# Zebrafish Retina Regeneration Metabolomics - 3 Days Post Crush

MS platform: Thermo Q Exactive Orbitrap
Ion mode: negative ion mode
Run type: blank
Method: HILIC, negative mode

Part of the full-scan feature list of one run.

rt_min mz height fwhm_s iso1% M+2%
0.10 208.786 3.5e4 9 - -
0.10 236.862 3.4e4 6 - -
0.12 229.937 4.9e4 36 - -
0.12 196.024 4.0e4 27 - -
0.12 181.852 4.0e4 16 - -
0.13 200.805 4.5e4 74 - -
0.13 100.903 3.8e4 4 - -
0.13 293.823 3.7e4 4 - -
0.17 205.086 4.3e4 15 - -
0.19 193.853 3.3e4 6 - -
0.19 339.838 2.9e4 15 - -
0.20 141.019 3.7e4 16 - -
0.20 266.804 3.6e4 13 - -
0.20 154.927 3.5e4 116 - -
0.22 167.033 4.5e4 8 - -
0.22 193.086 3.3e4 22 - -
0.24 337.205 4.1e4 48 - -
0.24 171.138 2.9e4 32 - -
0.24 87.732 2.8e4 6 - -
0.25 257.812 3.6e4 36 - -
0.25 255.815 3.1e4 5 - -
0.25 139.894 2.6e4 27 - -
0.27 113.059 4.7e4 126 - -
0.27 83.024 3.4e4 14 - -
0.29 112.987 9.2e4 3 - -
0.29 117.924 3.9e4 44 - -
0.29 166.013 3.5e4 40 - -
0.31 244.985 3.2e4 16 - -
0.31 241.898 2.8e4 8 - -
0.34 164.101 3.6e4 18 - -
0.34 247.816 3.4e4 22 - -
0.34 168.831 3.0e4 8 - -
0.36 121.912 3.7e4 84 - -
0.36 174.953 3.2e4 27 - -
0.38 154.868 4.0e4 30 - -
0.38 141.019 3.9e4 13 - -
0.38 212.954 3.5e4 9 - -
0.38 136.893 2.9e4 10 - -
0.38 167.032 2.8e4 35 - -
0.39 270.798 3.9e4 7 - -
